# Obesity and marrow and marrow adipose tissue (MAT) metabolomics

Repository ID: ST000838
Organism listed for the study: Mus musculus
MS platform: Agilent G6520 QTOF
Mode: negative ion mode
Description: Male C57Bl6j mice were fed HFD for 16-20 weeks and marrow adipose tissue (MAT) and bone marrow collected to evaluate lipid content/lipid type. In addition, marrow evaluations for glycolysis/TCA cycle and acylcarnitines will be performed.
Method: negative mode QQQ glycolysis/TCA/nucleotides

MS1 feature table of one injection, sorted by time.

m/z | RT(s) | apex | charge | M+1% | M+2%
328.962 | 1063 | 7.6e2 | - | - | -
317.092 | 1064 | 9.1e2 | - | - | -
329.092 | 1065 | 1.2e3 | - | - | -
196.997 | 1065 | 8.1e2 | - | - | -
447.277 | 1066 | 1.1e3 | - | - | -
209.067 | 1066 | 9.7e2 | - | - | -
464.273 | 1066 | 9.4e2 | - | - | -
156.947 | 1067 | 9.3e2 | - | - | -
323.002 | 1067 | 9.0e2 | - | - | -
264.043 | 1069 | 1.2e3 | - | - | -
343.024 | 1070 | 1.3e3 | - | - | -
446.248 | 1070 | 1.1e3 | - | - | -
326.962 | 1070 | 1.0e3 | - | - | -
197.962 | 1070 | 8.7e2 | - | - | -
480.971 | 1070 | 7.7e2 | - | - | -
459.309 | 1071 | 8.6e2 | - | - | -
407.082 | 1071 | 7.8e2 | - | - | -
421.000 | 1072 | 1.7e3 | - | - | -
118.944 | 1072 | 1.6e3 | - | - | -
408.874 | 1072 | 1.6e3 | - | - | -
291.022 | 1072 | 1.3e3 | - | - | -
350.903 | 1072 | 9.3e2 | - | - | -
272.887 | 1072 | 8.8e2 | - | - | -
368.925 | 1072 | 7.7e2 | - | - | -
254.914 | 1073 | 1.4e3 | - | - | -
387.005 | 1073 | 1.3e3 | - | - | -
216.913 | 1073 | 1.2e3 | - | - | -
119.015 | 1074 | 1.5e3 | - | - | -
444.906 | 1074 | 1.1e3 | 1 | 45 | -
421.228 | 1074 | 7.8e2 | - | - | -
475.293 | 1076 | 8.4e2 | - | - | -
195.038 | 1078 | 8.8e2 | - | - | -
421.219 | 1078 | 8.6e2 | - | - | -
253.011 | 1079 | 8.8e2 | - | - | -
134.866 | 1079 | 8.6e2 | - | - | -
299.822 | 1080 | 1.8e3 | - | - | -
317.100 | 1080 | 9.3e2 | - | - | -
477.273 | 1080 | 9.2e2 | - | - | -
195.034 | 1080 | 8.7e2 | - | - | -
335.799 | 1080 | 7.9e2 | - | - | -
447.271 | 1081 | 1.3e3 | - | - | -
291.093 | 1081 | 1.1e3 | - | - | -
516.285 | 1081 | 8.9e2 | - | - | -
502.273 | 1082 | 1.2e3 | - | - | -
432.268 | 1082 | 9.1e2 | - | - | -
395.869 | 1082 | 8.1e2 | - | - | -
331.104 | 1083 | 1.3e3 | - | - | -
459.307 | 1083 | 1.1e3 | - | - | -
585.343 | 1083 | 9.6e2 | - | - | -
464.277 | 1083 | 8.9e2 | - | - | -
329.029 | 1083 | 8.3e2 | - | - | -
446.242 | 1084 | 1.3e3 | - | - | -
329.098 | 1084 | 1.3e3 | - | - | -
621.326 | 1084 | 1.3e3 | - | - | -
365.904 | 1084 | 1.1e3 | - | - | -
543.296 | 1084 | 9.4e2 | - | - | -
581.359 | 1084 | 9.4e2 | - | - | -
464.271 | 1085 | 9.0e2 | - | - | -
504.297 | 1086 | 1.7e3 | - | - | -
475.288 | 1086 | 9.9e2 | - | - | -
500.269 | 1086 | 8.7e2 | - | - | -
250.986 | 1087 | 1.6e3 | - | - | -
259.820 | 1087 | 1.1e3 | - | - | -
389.124 | 1087 | 1.0e3 | - | - | -
177.043 | 1087 | 9.4e2 | - | - | -
473.274 | 1088 | 1.6e3 | - | - | -
621.333 | 1088 | 8.9e2 | 1 | 44 | -
401.200 | 1088 | 8.4e2 | - | - | -
458.226 | 1088 | 7.9e2 | - | - | -
499.284 | 1089 | 1.5e3 | - | - | -
637.347 | 1089 | 1.1e3 | - | - | -
209.066 | 1089 | 1.1e3 | - | - | -
460.243 | 1089 | 1.0e3 | - | - | -
511.284 | 1089 | 8.9e2 | - | - | -
356.998 | 1089 | 8.5e2 | - | - | -
514.300 | 1090 | 8.5e2 | - | - | -
565.278 | 1090 | 8.5e2 | - | - | -
233.062 | 1091 | 1.1e3 | - | - | -
516.286 | 1092 | 9.5e2 | - | - | -
196.997 | 1092 | 8.7e2 | - | - | -
390.132 | 1092 | 8.2e2 | - | - | -
421.225 | 1092 | 8.0e2 | - | - | -
403.000 | 1093 | 1.4e3 | - | - | -
471.260 | 1093 | 8.9e2 | - | - | -
326.025 | 1094 | 1.3e3 | - | - | -
331.925 | 1094 | 8.2e2 | - | - | -
250.983 | 1094 | 1.8e3 | - | - | -
418.230 | 1095 | 1.1e3 | - | - | -
341.035 | 1095 | 1.1e3 | - | - | -
519.286 | 1095 | 8.5e2 | - | - | -
193.056 | 1095 | 8.1e2 | - | - | -
348.883 | 1096 | 1.3e3 | - | - | -
435.288 | 1097 | 1.2e3 | - | - | -
532.314 | 1097 | 1.0e3 | - | - | -
195.036 | 1098 | 1.1e3 | - | - | -
253.013 | 1098 | 1.1e3 | - | - | -
347.077 | 1099 | 1.8e3 | - | - | -
419.035 | 1099 | 1.7e3 | - | - | -
447.276 | 1099 | 1.4e3 | - | - | -
421.041 | 1099 | 9.2e2 | - | - | -
404.012 | 1099 | 8.3e2 | - | - | -
581.366 | 1100 | 1.0e3 | - | - | -
291.100 | 1100 | 8.4e2 | - | - | -
211.934 | 1101 | 1.7e3 | - | - | -
309.108 | 1101 | 1.4e3 | - | - | -
459.311 | 1101 | 9.9e2 | - | - | -
134.894 | 1102 | 1.4e3 | - | - | -
445.249 | 1103 | 1.2e3 | - | - | -
156.947 | 1103 | 1.1e3 | - | - | -
474.257 | 1104 | 1.1e3 | - | - | -
464.277 | 1104 | 9.9e2 | - | - | -
420.233 | 1104 | 9.1e2 | - | - | -
519.282 | 1104 | 8.6e2 | - | - | -
293.896 | 1105 | 1.2e3 | - | - | -
546.324 | 1105 | 1.0e3 | - | - | -
294.895 | 1105 | 8.8e2 | - | - | -
448.271 | 1105 | 8.0e2 | - | - | -
128.038 | 1105 | 7.9e2 | - | - | -
419.217 | 1106 | 1.2e3 | - | - | -
661.376 | 1106 | 1.0e3 | - | - | -
331.109 | 1107 | 1.6e3 | - | - | -
514.297 | 1107 | 9.9e2 | - | - | -
527.282 | 1108 | 1.0e3 | - | - | -
516.286 | 1108 | 9.9e2 | - | - | -
293.893 | 1109 | 1.3e3 | - | - | -
418.231 | 1109 | 9.4e2 | - | - | -
331.921 | 1109 | 8.8e2 | - | - | -
156.897 | 1109 | 8.5e2 | - | - | -
335.812 | 1110 | 1.8e3 | - | - | -
252.841 | 1110 | 1.6e3 | - | - | -
333.813 | 1110 | 1.5e3 | - | - | -
179.861 | 1110 | 1.4e3 | - | - | -
259.826 | 1110 | 1.2e3 | - | - | -
261.059 | 1110 | 1.2e3 | - | - | -
260.921 | 1110 | 1.1e3 | - | - | -
160.890 | 1110 | 1.0e3 | - | - | -
234.804 | 1110 | 9.5e2 | - | - | -
236.805 | 1110 | 8.8e2 | - | - | -
352.864 | 1110 | 7.8e2 | - | - | -
176.860 | 1111 | 1.7e3 | - | - | -
177.862 | 1111 | 1.6e3 | - | - | -
174.862 | 1111 | 1.6e3 | - | - | -
338.815 | 1111 | 1.6e3 | - | - | -
240.873 | 1111 | 1.5e3 | - | - | -
254.840 | 1111 | 1.4e3 | - | - | -
531.305 | 1111 | 1.3e3 | - | - | -
330.818 | 1111 | 1.2e3 | - | - | -
416.274 | 1111 | 1.2e3 | - | - | -
237.875 | 1111 | 8.0e2 | - | - | -
182.861 | 1112 | 1.7e3 | - | - | -
338.819 | 1112 | 1.5e3 | - | - | -
236.801 | 1112 | 8.0e2 | - | - | -
332.815 | 1113 | 1.4e3 | - | - | -
238.871 | 1113 | 9.7e2 | - | - | -
234.872 | 1113 | 9.2e2 | - | - | -
474.260 | 1114 | 9.1e2 | - | - | -
237.873 | 1114 | 9.0e2 | - | - | -
434.300 | 1115 | 1.7e3 | - | - | -
294.892 | 1115 | 1.2e3 | - | - | -
459.312 | 1115 | 1.1e3 | - | - | -
352.860 | 1116 | 9.6e2 | - | - | -
331.105 | 1117 | 1.3e3 | - | - | -
177.043 | 1117 | 9.6e2 | - | - | -
258.836 | 1119 | 1.7e3 | - | - | -
491.272 | 1119 | 1.5e3 | - | - | -
338.899 | 1119 | 1.4e3 | - | - | -
435.284 | 1119 | 1.2e3 | - | - | -
519.278 | 1119 | 9.3e2 | - | - | -
418.236 | 1120 | 1.2e3 | - | - | -
419.219 | 1120 | 1.2e3 | - | - | -
259.822 | 1120 | 1.2e3 | - | - | -
408.285 | 1120 | 1.1e3 | - | - | -
545.297 | 1120 | 9.2e2 | - | - | -
214.917 | 1120 | 8.0e2 | - | - | -
447.268 | 1121 | 1.4e3 | - | - | -
404.998 | 1121 | 8.8e2 | - | - | -
134.895 | 1122 | 1.4e3 | - | - | -
445.252 | 1122 | 1.2e3 | - | - | -
233.062 | 1122 | 1.0e3 | - | - | -
326.025 | 1123 | 1.3e3 | - | - | -
699.362 | 1123 | 9.2e2 | - | - | -
544.305 | 1123 | 8.3e2 | - | - | -
253.016 | 1124 | 1.2e3 | - | - | -
134.866 | 1124 | 9.7e2 | - | - | -
221.845 | 1125 | 1.4e3 | - | - | -
502.270 | 1126 | 1.3e3 | - | - | -
119.017 | 1128 | 1.5e3 | - | - | -
261.061 | 1128 | 1.2e3 | - | - | -
532.318 | 1128 | 1.1e3 | 1 | 53 | -
458.226 | 1128 | 1.1e3 | - | - | -
250.983 | 1129 | 1.8e3 | - | - | -
663.353 | 1129 | 9.9e2 | - | - | -
435.290 | 1129 | 9.1e2 | - | - | -
518.289 | 1129 | 8.2e2 | - | - | -
446.243 | 1130 | 1.7e3 | - | - | -
442.872 | 1130 | 1.4e3 | - | - | -
460.240 | 1130 | 1.0e3 | - | - | -
270.925 | 1131 | 1.2e3 | - | - | -
288.070 | 1131 | 1.1e3 | - | - | -
348.881 | 1131 | 1.1e3 | - | - | -
367.891 | 1131 | 9.1e2 | - | - | -
421.223 | 1131 | 8.4e2 | - | - | -
332.139 | 1131 | 7.8e2 | - | - | -
449.294 | 1132 | 1.7e3 | - | - | -
134.892 | 1132 | 1.3e3 | - | - | -
208.072 | 1132 | 1.1e3 | - | - | -
532.321 | 1132 | 1.1e3 | - | - | -
380.909 | 1133 | 1.0e3 | - | - | -
401.199 | 1133 | 9.5e2 | - | - | -
546.316 | 1133 | 9.5e2 | - | - | -
617.351 | 1133 | 9.0e2 | - | - | -
194.907 | 1133 | 8.1e2 | - | - | -
367.896 | 1133 | 8.0e2 | - | - | -
347.092 | 1134 | 1.5e3 | - | - | -
260.922 | 1134 | 1.3e3 | - | - | -
317.097 | 1134 | 1.0e3 | - | - | -
432.267 | 1134 | 8.6e2 | - | - | -
605.345 | 1134 | 7.8e2 | - | - | -
333.807 | 1134 | 7.6e2 | 3 | 78 | -
329.927 | 1135 | 9.0e2 | - | - | -
390.132 | 1135 | 8.6e2 | - | - | -
289.098 | 1135 | 8.4e2 | - | - | -
390.256 | 1136 | 1.3e3 | - | - | -
581.361 | 1136 | 9.6e2 | - | - | -
291.099 | 1136 | 8.6e2 | - | - | -
253.017 | 1137 | 1.5e3 | - | - | -
474.254 | 1137 | 9.9e2 | - | - | -
500.277 | 1139 | 1.1e3 | - | - | -
316.066 | 1140 | 1.3e3 | - | - | -
331.108 | 1141 | 1.3e3 | - | - | -
416.271 | 1141 | 1.1e3 | - | - | -
177.042 | 1141 | 9.3e2 | - | - | -
367.888 | 1141 | 8.3e2 | - | - | -
418.233 | 1142 | 1.3e3 | - | - | -
491.276 | 1142 | 1.3e3 | - | - | -
471.263 | 1142 | 1.1e3 | - | - | -
331.922 | 1142 | 1.0e3 | - | - | -
435.283 | 1142 | 8.7e2 | 1 | 45 | -
477.269 | 1143 | 1.3e3 | 1 | 37 | -
332.919 | 1144 | 1.7e3 | - | - | -
447.274 | 1145 | 1.4e3 | - | - | -
514.295 | 1145 | 9.3e2 | - | - | -
275.108 | 1145 | 8.1e2 | - | - | -
545.301 | 1145 | 7.7e2 | - | - | -
331.104 | 1146 | 1.2e3 | - | - | -
233.062 | 1146 | 1.1e3 | - | - | -
519.287 | 1146 | 8.4e2 | - | - | -
348.884 | 1147 | 1.3e3 | - | - | -
408.284 | 1147 | 1.1e3 | - | - | -
356.996 | 1147 | 8.9e2 | - | - | -
291.100 | 1147 | 7.6e2 | - | - | -
460.232 | 1149 | 9.2e2 | - | - | -
543.291 | 1149 | 8.7e2 | - | - | -
329.930 | 1150 | 8.6e2 | - | - | -
128.036 | 1150 | 7.7e2 | - | - | -
546.322 | 1152 | 1.2e3 | - | - | -
367.893 | 1152 | 1.0e3 | - | - | -
360.145 | 1152 | 8.8e2 | - | - | -
518.289 | 1152 | 8.3e2 | - | - | -
235.925 | 1153 | 1.1e3 | - | - | -
475.281 | 1153 | 9.6e2 | - | - | -
177.038 | 1153 | 9.0e2 | - | - | -
464.278 | 1153 | 7.9e2 | - | - | -
299.823 | 1154 | 1.4e3 | - | - | -
419.215 | 1154 | 1.2e3 | - | - | -
528.292 | 1154 | 9.1e2 | - | - | -
421.221 | 1154 | 8.2e2 | - | - | -
260.920 | 1155 | 1.1e3 | - | - | -
348.879 | 1155 | 1.1e3 | - | - | -
352.864 | 1155 | 9.1e2 | - | - | -
395.872 | 1156 | 9.0e2 | - | - | -
419.276 | 1156 | 7.9e2 | - | - | -
474.264 | 1157 | 1.1e3 | - | - | -
435.288 | 1157 | 9.4e2 | - | - | -
291.096 | 1157 | 8.9e2 | - | - | -
447.268 | 1158 | 1.2e3 | - | - | -
516.288 | 1158 | 1.1e3 | - | - | -
289.096 | 1158 | 7.6e2 | - | - | -
288.072 | 1159 | 1.1e3 | - | - | -
699.362 | 1159 | 8.7e2 | - | - | -
420.232 | 1160 | 8.3e2 | - | - | -
270.939 | 1161 | 9.2e2 | - | - | -
317.098 | 1162 | 1.1e3 | - | - | -
352.860 | 1162 | 9.6e2 | - | - | -
543.292 | 1162 | 7.6e2 | - | - | -
365.893 | 1163 | 1.7e3 | - | - | -
338.902 | 1163 | 1.3e3 | 1 | 27 | -
272.887 | 1163 | 1.2e3 | - | - | -
544.306 | 1163 | 9.4e2 | - | - | -
289.099 | 1165 | 1.1e3 | - | - | -
291.099 | 1165 | 9.5e2 | - | - | -
404.998 | 1165 | 7.8e2 | - | - | -
464.270 | 1166 | 1.1e3 | - | - | -
545.297 | 1166 | 8.9e2 | - | - | -
419.280 | 1166 | 7.6e2 | - | - | -
294.892 | 1168 | 1.3e3 | - | - | -
516.296 | 1168 | 1.2e3 | - | - | -
440.876 | 1168 | 1.1e3 | 1 | 43 | -
581.364 | 1168 | 8.6e2 | - | - | -
514.290 | 1169 | 9.8e2 | - | - | -
445.251 | 1170 | 1.3e3 | - | - | -
435.283 | 1171 | 8.9e2 | - | - | -
248.047 | 1173 | 1.3e3 | - | - | -
419.215 | 1173 | 1.3e3 | - | - | -
464.276 | 1173 | 8.8e2 | - | - | -
617.349 | 1173 | 8.7e2 | - | - | -
474.844 | 1173 | 7.8e2 | 1 | 48 | -
330.086 | 1173 | 7.6e2 | - | - | -
500.272 | 1174 | 8.7e2 | - | - | -
565.276 | 1174 | 7.8e2 | 1 | 52 | -
474.252 | 1175 | 1.2e3 | - | - | -
460.237 | 1175 | 1.1e3 | - | - | -
506.297 | 1175 | 9.7e2 | - | - | -
605.351 | 1175 | 9.5e2 | - | - | -
358.160 | 1175 | 9.3e2 | - | - | -
543.299 | 1175 | 8.9e2 | - | - | -
511.284 | 1175 | 8.2e2 | - | - | -
486.257 | 1176 | 1.8e3 | - | - | -
331.107 | 1176 | 1.3e3 | - | - | -
418.231 | 1176 | 1.3e3 | - | - | -
401.205 | 1176 | 9.7e2 | - | - | -
290.907 | 1177 | 1.6e3 | - | - | -
253.016 | 1177 | 1.6e3 | - | - | -
309.104 | 1177 | 1.4e3 | - | - | -
699.358 | 1177 | 9.5e2 | - | - | -
475.286 | 1178 | 1.0e3 | - | - | -
397.868 | 1178 | 1.0e3 | - | - | -
459.306 | 1178 | 9.8e2 | - | - | -
516.287 | 1178 | 9.5e2 | - | - | -
621.328 | 1178 | 8.6e2 | - | - | -
389.125 | 1179 | 1.5e3 | - | - | -
276.054 | 1179 | 1.2e3 | - | - | -
332.918 | 1180 | 1.5e3 | - | - | -
233.061 | 1180 | 1.4e3 | 1 | 26 | -
514.295 | 1180 | 9.2e2 | - | - | -
364.241 | 1180 | 9.0e2 | - | - | -
391.126 | 1180 | 7.9e2 | - | - | -
420.227 | 1180 | 7.7e2 | - | - | -
673.348 | 1181 | 1.4e3 | - | - | -
348.880 | 1181 | 1.1e3 | - | - | -
329.926 | 1181 | 1.1e3 | - | - | -
663.352 | 1181 | 1.1e3 | - | - | -
259.819 | 1181 | 1.0e3 | - | - | -
398.868 | 1181 | 8.2e2 | - | - | -
435.287 | 1182 | 1.4e3 | - | - | -
460.238 | 1182 | 1.1e3 | - | - | -
195.040 | 1182 | 8.2e2 | - | - | -
397.866 | 1183 | 8.3e2 | - | - | -
447.272 | 1184 | 1.4e3 | - | - | -
341.035 | 1184 | 1.2e3 | - | - | -
516.294 | 1184 | 1.0e3 | - | - | -
699.365 | 1184 | 9.8e2 | - | - | -
581.354 | 1184 | 8.8e2 | - | - | -
753.384 | 1184 | 7.9e2 | - | - | -
545.289 | 1184 | 7.8e2 | - | - | -
421.222 | 1184 | 7.7e2 | - | - | -
591.321 | 1184 | 7.7e2 | - | - | -
260.922 | 1185 | 1.6e3 | - | - | -
499.285 | 1185 | 1.5e3 | - | - | -
270.901 | 1185 | 9.8e2 | - | - | -
502.268 | 1186 | 1.8e3 | - | - | -
446.240 | 1186 | 1.5e3 | - | - | -
119.017 | 1186 | 1.5e3 | - | - | -
532.318 | 1186 | 1.5e3 | - | - | -
132.869 | 1186 | 8.2e2 | - | - | -
332.140 | 1186 | 7.7e2 | - | - | -
637.349 | 1187 | 1.2e3 | - | - | -
544.310 | 1187 | 9.0e2 | - | - | -
372.140 | 1187 | 8.8e2 | - | - | -
531.304 | 1188 | 1.6e3 | - | - | -
209.065 | 1188 | 1.3e3 | - | - | -
464.270 | 1188 | 1.1e3 | - | - | -
356.998 | 1188 | 9.2e2 | - | - | -
699.354 | 1189 | 1.1e3 | - | - | -
331.924 | 1189 | 1.0e3 | - | - | -
317.099 | 1189 | 1.0e3 | - | - | -
432.261 | 1189 | 9.5e2 | - | - | -
173.078 | 1189 | 8.4e2 | - | - | -
329.096 | 1190 | 1.5e3 | - | - | -
519.281 | 1190 | 9.0e2 | - | - | -
565.276 | 1190 | 9.0e2 | - | - | -
474.263 | 1191 | 1.2e3 | - | - | -
375.185 | 1191 | 1.1e3 | - | - | -
514.295 | 1191 | 1.1e3 | - | - | -
270.937 | 1191 | 8.3e2 | - | - | -
276.052 | 1192 | 1.3e3 | - | - | -
419.222 | 1192 | 1.1e3 | - | - | -
458.225 | 1192 | 9.7e2 | - | - | -
450.312 | 1192 | 8.5e2 | - | - | -
419.275 | 1192 | 8.0e2 | - | - | -
663.351 | 1193 | 1.2e3 | - | - | -
401.199 | 1193 | 9.4e2 | - | - | -
637.347 | 1194 | 1.4e3 | - | - | -
316.069 | 1194 | 1.2e3 | - | - | -
511.287 | 1194 | 8.2e2 | - | - | -
581.361 | 1195 | 1.1e3 | - | - | -
332.140 | 1196 | 7.8e2 | - | - | -
331.922 | 1197 | 1.5e3 | - | - | -
299.822 | 1197 | 1.4e3 | - | - | -
326.024 | 1197 | 1.4e3 | - | - | -
